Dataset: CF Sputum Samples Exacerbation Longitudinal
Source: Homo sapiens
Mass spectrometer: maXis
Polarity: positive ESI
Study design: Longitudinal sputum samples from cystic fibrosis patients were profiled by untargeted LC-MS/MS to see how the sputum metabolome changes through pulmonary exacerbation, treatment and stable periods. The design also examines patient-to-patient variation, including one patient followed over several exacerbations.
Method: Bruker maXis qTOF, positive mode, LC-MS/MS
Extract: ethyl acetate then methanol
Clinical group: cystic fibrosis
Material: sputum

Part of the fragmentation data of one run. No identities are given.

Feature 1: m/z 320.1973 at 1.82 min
130.1025 48
141.0636 54
141.1051 44
156.9659 44
171.0051 53
180.9498 50
183.9898 50
188.9631 48
212.9229 69
215.8786 44
223.0694 64
231.9575 47
243.9476 51
249.1037 69
251.0045 53
268.0980 48
269.9161 76
276.7202 58
279.1488 47
290.8978 100
299.8987 67
315.2072 51

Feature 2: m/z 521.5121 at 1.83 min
129.1056 39
130.1592 37
190.0947 45
302.1656 38
321.8920 44
350.8930 37
361.4204 48
365.8568 41
383.0665 37
383.9512 41
401.1180 41
406.9626 46
407.8269 41
429.2982 38
433.3570 46
442.4877 98
448.3241 43
449.8424 51
480.4888 100
498.4901 76
507.5149 41
516.4977 39

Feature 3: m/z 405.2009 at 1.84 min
129.1056 56
132.0986 100
144.0661 65
171.0806 56
181.0752 57
187.1451 57
201.0820 55
230.1123 53
243.1341 56
263.9367 55
272.0193 55
276.8857 58
281.8921 56
282.9234 66
286.1887 54
298.9113 59
308.0578 59
309.9224 66
320.8859 61
324.8911 57
335.8777 74
339.9669 70

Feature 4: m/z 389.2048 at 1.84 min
126.1110 32
132.1041 51
142.0653 31
149.0246 100
215.8903 31
221.9265 32
259.0963 36
269.1287 36
283.3542 33
290.8978 34
292.9062 31
293.8687 31
300.9071 31
321.8670 33
326.9463 31
331.8985 36
335.0057 32
350.8707 37
354.8118 47
362.1775 32
365.1986 34
368.8894 31

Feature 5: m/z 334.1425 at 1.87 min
130.0661 100
130.0850 58
142.0644 45
148.0889 58
159.0921 50
174.9680 45
186.9277 45
200.1096 57
207.0150 61
222.8941 50
224.0514 53
224.1765 45
230.9372 55
233.8984 45
242.8363 47
248.9372 45
270.9176 51
275.1154 45
290.8983 72
294.9175 50
307.9216 52
312.9196 47

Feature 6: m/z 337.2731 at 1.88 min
129.1033 45
132.1032 43
145.0842 45
154.0498 48
165.0564 55
200.0646 58
202.9575 48
219.0629 48
220.9551 49
246.1879 44
261.9134 55
270.8685 52
276.9033 56
288.0772 52
294.8934 43
294.9241 66
300.9118 50
306.9027 43
307.1956 44
312.9181 100
314.9330 52
315.9425 49

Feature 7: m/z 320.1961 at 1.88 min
138.1291 49
143.9454 59
158.0349 58
198.9654 52
226.9083 77
229.0960 71
230.9273 49
231.8636 56
231.8939 49
231.9484 51
232.0970 56
237.1440 78
241.7954 64
244.1675 100
252.1030 51
253.9200 57
268.9427 52
269.9235 100
270.9143 56
294.9170 62
296.9369 67
299.9124 57

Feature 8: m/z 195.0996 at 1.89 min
91.0583 39
109.9978 47
116.9338 100
122.9464 72
134.9479 36
135.9420 31
137.9397 39
138.0613 29
138.9513 34
140.9595 34
143.0419 29
147.9581 42
152.9537 64
153.0092 28
154.9775 29
156.9586 28
158.9689 31
162.9766 33
165.0641 30
168.9734 29
174.9722 85
176.9780 29

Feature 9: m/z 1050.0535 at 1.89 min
129.0523 100
130.0548 25
131.0576 29
428.1979 17
429.2322 22
482.7914 19
644.0060 21
758.1489 17
800.7895 20
834.4479 28
845.6381 26
858.8906 13
886.5931 18
887.5356 25
893.7303 28
930.3126 19
943.9617 22
944.0084 27
944.9869 10
1005.9822 21
1006.1517 11
1007.0104 29

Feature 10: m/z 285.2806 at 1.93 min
110.0694 83
111.0019 50
114.0695 48
134.0708 43
146.0615 42
148.0865 47
151.0412 43
180.1150 41
182.9358 42
207.8864 49
210.8797 42
215.0314 41
216.9328 45
219.1042 50
223.9382 46
237.0623 45
238.0807 44
243.9510 53
248.9404 44
251.1496 45
260.9279 46
269.9240 100

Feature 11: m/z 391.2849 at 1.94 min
102.0585 31
132.1055 31
149.0244 100
149.0446 39
180.0750 32
210.1124 32
213.0938 32
230.0911 33
231.0945 47
261.1088 30
269.7560 31
278.9294 32
294.9057 40
309.1830 41
317.1606 32
321.8991 32
336.0547 33
347.9949 33
354.8846 52
368.8831 46
370.9064 37
376.6549 30

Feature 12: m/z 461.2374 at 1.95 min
133.0611 44
172.1109 56
203.0539 44
247.1312 68
248.1372 56
258.9586 44
261.1216 43
301.8958 43
313.1204 100
322.9605 44
333.8956 56
354.8867 46
356.8493 50
366.3862 49
370.8846 73
388.8876 46
391.0893 48
398.8374 44
402.0193 50
407.0830 45
421.0377 58
443.2147 44

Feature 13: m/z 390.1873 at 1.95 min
130.1070 26
134.9448 23
149.0242 100
181.0779 25
195.0825 23
197.1245 35
198.0681 28
208.0499 27
212.9208 23
231.0965 25
275.8634 25
277.8436 26
290.8944 32
294.8987 30
302.8856 25
311.8946 23
321.9741 28
322.9247 25
336.8806 23
337.8749 40
354.8931 24
364.8792 23

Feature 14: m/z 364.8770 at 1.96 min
129.1010 100
130.0457 54
188.9193 57
199.1105 54
203.1383 79
209.0958 67
217.1026 54
226.1684 53
254.9359 59
277.1673 57
285.9565 63
286.9164 61
294.9785 61
305.8737 56
308.2046 54
313.3795 63
315.8470 55
317.1287 57
318.9161 54
323.8947 55
325.8712 54
330.8949 54

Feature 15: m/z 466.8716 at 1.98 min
112.1118 62
205.0952 56
230.9372 52
269.9652 54
282.9088 60
290.9160 57
296.7757 53
314.8657 54
320.8395 61
326.7016 54
332.8636 53
339.9413 62
341.2451 54
342.2348 63
353.8780 63
359.2557 59
368.8984 82
370.8801 100
371.8078 53
388.9041 57
410.8559 54
414.8777 55

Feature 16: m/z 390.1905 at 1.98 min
149.0254 100
150.0282 27
159.0096 25
187.0801 24
189.1194 24
197.1323 33
213.0852 36
215.1102 28
238.0255 30
243.8702 24
256.1257 24
270.8521 28
270.9274 25
291.1151 28
293.2003 25
306.9167 42
313.9139 26
314.8575 29
317.6676 24
330.3810 28
354.8869 52
386.8855 25

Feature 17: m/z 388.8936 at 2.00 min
132.1019 78
136.0808 71
143.1204 53
149.0223 100
195.0781 54
231.0945 67
243.1345 56
260.9641 60
268.0964 51
276.9030 55
279.1023 50
287.7598 56
292.1313 54
310.9127 65
320.1092 50
330.8914 58
332.8999 50
337.3629 58
338.8889 79
346.8857 74
350.9415 58
354.8903 70

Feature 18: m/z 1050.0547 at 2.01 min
129.0530 100
130.1592 15
429.2347 12
430.2388 9
566.3915 2
567.2823 17
579.9514 18
659.9877 13
793.6812 5
819.7671 18
822.5615 13
835.3450 18
847.1029 20
895.7186 16
907.1611 8
943.9949 15
964.0722 6
1005.9579 14

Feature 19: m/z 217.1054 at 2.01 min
97.9900 49
100.9927 94
120.0202 60
127.0896 42
128.9866 86
129.9300 47
129.9958 42
131.9843 46
133.9233 50
134.9425 90
154.0869 42
154.9676 62
156.9622 100
162.9359 46
172.9417 46
173.9665 42
174.9959 49
175.9381 58
178.9444 50
181.9305 43
185.0820 46
186.9305 56

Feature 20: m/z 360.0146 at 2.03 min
120.0791 44
134.9456 45
144.0672 59
159.1225 46
202.1248 46
209.0924 45
223.9709 46
230.1595 65
230.9372 49
243.1274 45
245.1180 58
247.8582 51
255.8805 49
258.9586 54
263.1839 47
270.9274 45
283.2001 52
299.9052 67
308.9293 47
313.2105 100
329.8839 59
353.9417 51

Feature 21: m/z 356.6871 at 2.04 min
102.0501 46
113.0684 46
185.1660 53
194.9102 65
200.1406 54
209.1000 100
227.9498 50
228.1722 44
230.9269 62
234.1043 54
239.0305 49
243.1497 45
244.0940 44
250.7177 49
265.1506 47
269.9203 80
276.8957 50
292.9074 44
309.8944 46
318.0295 50
323.0464 44
327.1406 57

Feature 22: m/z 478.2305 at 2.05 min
120.0849 45
129.0671 26
156.1043 27
163.0452 25
164.0531 26
181.1007 26
202.1361 27
203.1039 100
229.9191 31
230.1093 25
265.0155 33
291.8558 28
323.0642 31
329.8965 25
346.8524 26
350.1516 28
351.9115 33
358.8861 27
364.8336 26
371.0714 28
389.6934 27
456.8085 26

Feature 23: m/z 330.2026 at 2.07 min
110.0708 77
119.0541 100
155.0023 61
167.0696 71
176.0464 61
198.0989 65
215.0635 65
215.8844 67
234.9341 58
240.0717 82
242.9170 70
250.8973 61
259.9203 60
260.9255 68
262.9168 58
264.9108 65
269.1476 60
272.8885 82
276.9047 64
281.9289 60
294.9185 71
297.9000 66

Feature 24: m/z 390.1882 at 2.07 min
104.0523 26
107.0867 33
134.9409 30
144.0648 28
149.0248 100
174.0111 29
183.9493 29
196.0343 25
207.0121 28
217.8657 30
230.9372 28
248.9215 25
251.9102 28
296.9334 30
297.9117 37
301.8335 26
316.8948 27
321.3852 28
322.7996 26
356.8824 27
368.9013 42
382.2256 28

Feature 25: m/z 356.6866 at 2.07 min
116.0698 55
136.0785 58
166.0884 57
196.0455 55
199.9238 53
212.9179 56
228.0519 51
229.1653 92
237.0225 52
260.1000 61
265.9289 57
269.1712 54
271.9176 55
272.0522 52
273.0707 65
276.9453 96
295.1939 55
296.9266 55
299.9123 100
303.9290 72
327.1226 54
331.2216 88

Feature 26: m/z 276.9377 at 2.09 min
98.0984 28
106.0000 28
117.0668 24
120.0813 24
134.9422 100
149.0204 27
152.0579 25
152.9513 36
158.9268 26
159.0849 25
170.9674 50
180.9485 34
186.9305 24
189.0479 26
204.9821 35
205.1151 27
212.9217 48
216.9436 57
221.9206 30
230.9261 38
234.9559 24
250.0626 26

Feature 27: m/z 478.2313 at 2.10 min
120.0809 82
133.0588 35
165.1094 60
185.1362 41
203.1026 100
204.1102 83
215.9985 34
227.0612 33
244.1282 37
289.8567 33
318.0757 46
318.2745 33
354.1326 33
360.8682 39
371.3129 41
375.8751 33
380.8185 35
388.2411 37
396.8203 37
396.8566 35
403.3412 33
411.4473 39

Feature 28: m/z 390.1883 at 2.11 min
129.0645 23
143.1190 21
144.0409 26
149.0237 100
150.0292 21
195.0865 23
197.9357 24
212.0157 22
213.0631 27
234.8978 20
269.9194 23
276.8839 41
289.9211 27
303.0207 22
316.3389 20
317.8415 22
337.7359 21
354.8854 20
359.8670 22
361.1896 20
368.9200 30
371.8898 20

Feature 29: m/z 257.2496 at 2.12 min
97.9580 82
115.0856 48
134.9441 43
136.9481 50
142.9824 45
145.0435 50
168.9760 45
170.9349 49
173.9297 45
179.0136 47
189.9438 45
191.9375 46
194.9130 43
198.9239 52
202.0342 46
212.9253 79
216.0716 52
218.9397 86
230.9441 55
234.9459 93
236.9443 100
248.9404 51

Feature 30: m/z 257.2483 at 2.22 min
97.9576 27
120.9224 25
124.9736 44
133.0312 25
140.9195 24
147.9267 29
156.9758 24
176.9427 25
194.9102 38
195.9173 25
199.9998 29
200.9254 100
201.9268 28
203.8885 25
210.9998 26
212.9193 37
213.9239 26
218.9375 40
230.9342 30
231.9272 26
234.9436 38
254.9553 41

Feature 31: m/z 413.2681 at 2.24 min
107.0888 64
134.9409 59
136.0738 100
155.0816 98
243.1404 57
249.0974 56
262.9128 65
265.9192 69
269.0700 56
273.0707 67
285.8387 64
304.8978 56
320.1804 63
325.1136 57
328.8779 58
343.1263 63
350.8446 63
350.8868 66
359.2481 57
368.8911 77
370.8918 88
393.0872 61

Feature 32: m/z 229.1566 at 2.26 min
106.9529 56
109.9957 54
117.9349 48
126.0731 63
130.0934 51
137.0716 49
140.9596 50
146.9156 69
148.9305 58
160.9100 74
161.9112 51
161.9290 52
164.0836 49
164.9746 52
174.9470 69
176.9798 74
178.9550 63
182.9419 63
186.9359 51
196.9242 50
200.9438 100
213.9152 94

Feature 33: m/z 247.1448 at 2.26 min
98.0609 24
115.9648 22
116.9312 32
118.0270 27
118.0682 75
135.0404 23
141.0140 22
142.0629 46
144.0806 40
146.0611 100
147.0632 21
148.0865 19
156.0322 20
173.9297 20
196.9549 26
198.9121 20
199.9998 20
203.9151 25
210.0181 22
232.9194 21
241.9316 24
245.0620 28

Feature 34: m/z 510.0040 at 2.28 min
135.0011 39
252.9126 38
279.1329 100
280.1419 45
373.4367 44
378.6544 39
385.8488 46
388.8987 48
390.9319 39
394.4853 49
400.7315 40
401.8637 40
402.8618 42
409.8140 39
428.1237 54
435.8671 39
440.0486 39
468.5075 40
477.4669 46
492.7910 39
498.4933 44
498.7332 46

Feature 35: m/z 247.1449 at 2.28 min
98.0609 23
115.0557 22
117.0697 32
118.0664 86
118.0876 26
141.0140 24
142.0644 51
143.0732 35
144.0814 40
145.0698 23
146.0619 100
156.1043 24
170.0583 30
176.9083 25
179.0269 24
200.9515 25
201.9239 24
212.9221 23
216.9413 24
226.9323 28
230.9402 23
240.9606 31

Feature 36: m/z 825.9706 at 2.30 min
135.0034 10
204.0932 9
207.1009 19
442.8963 11
465.1149 14
509.3762 10
587.7126 10
640.7526 12
655.3994 12
657.3267 12
663.0231 13
674.8101 10
680.7841 11
683.9501 9
685.0852 9
692.6592 18
700.8015 9
720.6761 10
740.1625 11
751.6801 11
823.0182 12
825.9710 100

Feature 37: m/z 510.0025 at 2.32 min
95.0067 57
279.1346 100
297.0844 69
305.0681 62
319.1058 57
336.1408 68
337.0486 67
345.0497 77
351.1242 70
372.1456 79
385.8410 61
388.8929 91
388.9786 64
400.9427 58
406.4287 67
407.8021 66
435.0656 70
437.8138 72
446.2953 59
480.4766 58
491.8018 73
492.8307 75

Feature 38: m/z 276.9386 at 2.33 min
112.0907 22
122.0718 25
128.9451 23
129.1023 27
134.9421 100
152.9520 59
158.9279 24
166.0807 44
194.1247 23
204.9812 29
206.0168 22
212.9237 21
216.9413 38
218.9804 23
222.9295 22
230.9264 37
231.9252 32
239.9403 24
241.0100 22
248.9424 22
261.9134 26
262.9354 23

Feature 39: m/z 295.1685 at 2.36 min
108.0817 61
114.0525 55
120.0838 100
127.0582 59
129.1062 59
136.0748 96
153.1298 62
195.9647 62
204.9372 57
214.0724 62
217.0909 62
219.1336 59
227.1512 57
247.9648 64
256.1798 61
257.1268 70
257.9655 61
269.9254 100
270.9405 59
277.1441 57
277.9232 76
280.1073 58

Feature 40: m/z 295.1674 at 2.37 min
101.9496 29
116.9248 26
119.0501 29
120.0826 60
121.0844 100
123.0401 26
136.0612 67
138.9349 28
145.0195 29
178.0005 31
189.9383 26
196.9186 28
211.0721 46
224.8892 26
231.8908 31
242.0214 27
252.9673 26
254.9104 38
260.9050 44
261.9272 26
269.9240 31
273.0378 29

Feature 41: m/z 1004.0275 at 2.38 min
86.9097 14
289.9550 5
644.0111 11
727.7725 17
778.7318 13
848.5052 36
909.9265 10
910.0766 21
922.0090 11
944.0010 100
944.9833 40
946.0273 12
946.1008 13
946.7007 3
947.0437 12

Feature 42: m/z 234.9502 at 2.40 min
110.0722 54
121.9905 49
128.9860 53
134.9445 53
156.9709 56
164.0505 55
164.9746 76
168.9241 52
169.9252 48
170.9661 55
171.0364 53
176.0464 52
179.9148 48
181.0350 51
191.9380 72
198.9313 88
200.9291 100
211.0605 51
216.9396 55
233.0804 49
233.1047 52
234.9529 96

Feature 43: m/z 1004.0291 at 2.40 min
133.9832 18
381.1797 21
384.1931 15
452.5183 13
471.0050 15
479.0729 16
496.9304 13
519.5143 27
593.9627 18
626.0024 14
746.7393 16
769.4351 14
812.8018 21
824.8495 22
831.5874 17
844.0473 21
916.1566 12
943.3236 12
943.9962 100
944.9792 24
945.0186 20
946.0028 12

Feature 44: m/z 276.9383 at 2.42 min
97.9900 34
110.0731 35
129.1033 61
134.9399 34
142.1080 37
144.9069 60
147.9823 51
151.0685 34
152.9510 100
169.0614 42
185.0820 35
194.9067 59
198.9331 60
198.9585 35
202.0427 37
202.9546 43
216.9032 36
218.9433 34
224.0275 35
229.9553 38
231.9151 37
234.9521 46

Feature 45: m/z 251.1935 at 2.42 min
111.0900 27
129.1005 76
130.1070 29
132.1023 27
134.9422 42
137.9491 26
158.9281 35
160.0251 31
171.0650 26
176.9189 27
179.9361 27
180.9502 50
182.9493 26
186.9277 31
187.9249 33
198.9320 45
200.9482 26
212.9767 29
216.9393 53
230.9284 29
234.9496 100
235.9469 42

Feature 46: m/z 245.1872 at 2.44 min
107.0126 48
109.1041 49
110.0270 41
124.0190 47
130.0888 84
138.0275 49
146.0608 100
154.0572 43
168.0821 48
174.9865 41
175.9012 49
178.0935 53
186.0037 43
191.9403 54
221.9265 48
226.9083 48
230.9432 44
231.9314 46
234.9497 71
239.0705 43
240.9359 49
242.9573 42

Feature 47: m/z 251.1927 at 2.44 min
112.0844 25
124.0921 28
129.1040 79
134.9371 42
136.9305 26
146.0254 25
147.1140 25
156.0795 26
166.0833 29
170.9349 26
174.0426 26
184.9359 29
188.9275 27
193.9556 30
198.9324 71
198.9574 33
200.9482 31
216.9385 44
225.1609 40
232.9619 27
234.9482 100
239.9357 26

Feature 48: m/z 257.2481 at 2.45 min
88.9531 45
97.9585 55
110.0697 78
115.0621 45
129.1062 50
133.9878 58
142.0198 45
142.9824 51
147.9848 55
153.0116 52
155.9204 52
167.0130 44
176.1124 45
194.9132 50
198.1353 61
200.9263 97
202.9206 45
223.1110 50
230.9270 74
231.1187 45
236.9508 100
252.9580 53

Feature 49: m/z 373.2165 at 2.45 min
130.1070 37
142.0842 35
158.9845 35
170.1033 36
187.1072 58
204.0752 36
207.0694 35
213.0989 35
244.1842 38
257.9252 47
266.1691 38
270.8816 37
276.8890 35
278.0692 35
290.0092 39
297.1667 35
297.7571 38
302.9098 36
323.1823 38
329.9001 37
344.9277 35
354.8858 100

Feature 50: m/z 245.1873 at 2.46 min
118.0666 79
120.0791 66
134.9438 49
143.9979 46
146.0591 43
152.9525 100
153.9559 43
155.0815 48
158.9293 51
163.9104 52
163.9961 44
172.9181 45
173.9901 53
176.9016 61
178.0404 49
187.0611 44
193.1277 43
200.9438 44
203.9183 50
218.9363 41
221.9235 51
239.9545 58

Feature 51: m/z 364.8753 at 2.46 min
129.1016 100
147.0662 25
147.1145 81
159.1143 36
165.1126 25
169.1000 33
188.9139 25
199.1091 44
218.0743 26
226.0936 26
226.1601 30
227.0492 28
233.1168 25
244.1680 64
247.0193 25
251.9450 25
284.8738 28
297.1951 46
315.2085 45
324.8086 27
337.8822 32
341.1790 40

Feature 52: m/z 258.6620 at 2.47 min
106.9632 74
110.0751 49
112.0886 64
129.0974 59
132.0803 59
133.9794 100
138.0894 41
140.1056 41
142.0659 45
142.9869 43
146.9600 62
170.0608 57
172.9704 43
179.9602 46
201.9437 44
203.0907 44
221.0527 43
221.0971 43
230.9294 46
234.9333 43
236.9500 52
243.1497 46

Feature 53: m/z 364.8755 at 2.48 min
126.0959 13
129.1025 46
130.0892 20
141.1010 29
147.1152 44
169.0991 32
186.1204 18
199.1065 24
200.1309 16
219.0836 14
227.1046 26
244.1659 100
251.1560 13
268.1306 15
299.1944 31
300.8926 20
315.1997 25
315.3308 14
324.1508 14
331.8985 14
341.1881 13
348.2000 15

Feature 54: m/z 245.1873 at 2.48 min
109.9936 100
110.0729 45
111.0900 44
119.0498 44
129.1036 42
131.0189 41
136.0645 51
144.0768 73
152.9519 45
156.9484 45
170.0410 41
177.9023 45
179.9495 56
183.0758 48
185.9053 54
190.0233 48
190.9957 44
208.9374 47
212.9266 48
230.9344 44
239.9360 69
240.9297 42

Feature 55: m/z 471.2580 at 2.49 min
129.0670 13
141.0669 11
155.0845 9
156.0844 10
159.0849 8
186.0887 28
187.0910 7
212.1027 9
213.0835 8
215.1404 100
229.1332 19
236.9643 9
240.0439 8
257.1299 12
263.0709 7
293.1220 8
325.0490 8
367.0607 8
396.1313 8
400.3770 8
409.9712 7
413.1470 7

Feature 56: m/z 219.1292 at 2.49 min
101.0594 30
110.0729 100
110.9789 29
116.0034 30
116.9269 31
126.0418 32
133.0060 38
134.9409 26
140.9620 30
142.0321 29
144.9337 26
152.9584 26
153.9510 38
154.0029 26
158.9750 30
162.0049 29
162.1022 46
162.9385 52
181.0912 28
188.9303 26
188.9713 46
191.0315 27

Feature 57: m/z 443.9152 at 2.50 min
133.0620 20
155.0832 17
203.1036 37
230.1152 100
231.1163 17
240.1337 29
245.0844 19
267.1734 24
311.1674 27
314.0458 19
346.1967 17
347.0748 21
349.0910 22
371.0829 18
372.4451 17
378.8597 18
381.4362 18
387.1439 19
414.1281 19
424.1961 21
432.1771 20
433.2451 17

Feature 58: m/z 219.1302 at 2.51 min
97.9929 20
110.0716 100
112.0528 17
115.0045 18
129.1033 18
134.9449 60
139.0640 21
152.9552 34
164.0836 21
167.9841 18
168.9993 17
176.9957 20
179.9495 20
180.9480 21
180.9895 20
181.9881 40
188.9740 23
191.0700 20
192.0865 18
196.9410 20
198.1269 20
204.9271 20

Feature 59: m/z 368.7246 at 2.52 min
120.0820 15
129.1024 100
131.0821 21
136.0741 18
141.1027 17
147.1132 23
199.1108 18
214.1461 13
216.1389 12
226.1566 43
235.1657 13
241.1347 12
244.1700 35
251.9324 15
255.0217 17
264.9367 12
290.0905 12
294.9170 14
297.1829 21
300.1141 12
315.1683 13
357.2141 19

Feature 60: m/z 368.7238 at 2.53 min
102.0551 14
120.0769 16
126.0512 20
129.1040 100
131.0845 40
141.0998 13
159.1140 33
173.0830 19
197.1253 13
199.1127 36
201.0736 14
217.0733 14
226.1572 53
226.1864 15
227.1050 18
244.1667 72
269.1989 13
284.0917 15
297.1909 19
299.7901 14
315.8187 15
323.2083 17

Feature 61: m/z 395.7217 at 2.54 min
126.0976 43
129.1028 63
132.1017 100
136.0771 42
159.1160 75
187.1082 98
203.1049 47
211.1447 66
217.0823 49
233.1538 50
238.2650 43
245.1024 43
252.0840 42
257.1570 56
263.0677 45
275.1590 82
298.1060 80
299.1064 65
326.1335 74
339.8789 45
355.3284 42
381.1953 50

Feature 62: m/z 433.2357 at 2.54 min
110.0736 23
127.0537 22
129.1026 43
130.0881 30
147.1109 46
166.0571 37
171.1131 24
173.0922 20
197.1337 22
201.1270 64
203.1027 100
204.1059 47
240.1293 24
243.1350 54
244.1386 22
251.1458 19
256.1289 22
265.1225 65
303.1409 23
321.7171 20
379.1221 20
416.2348 24

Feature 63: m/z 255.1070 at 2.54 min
107.0517 36
110.0737 61
129.1054 49
136.0343 54
148.0986 39
164.0505 36
183.1108 40
196.0594 38
198.9340 43
200.9250 58
201.9550 39
206.0282 39
213.9214 86
216.9395 71
216.9648 37
218.9407 50
226.1342 41
234.9485 62
235.9554 40
236.9520 100
241.0903 37
249.1445 35
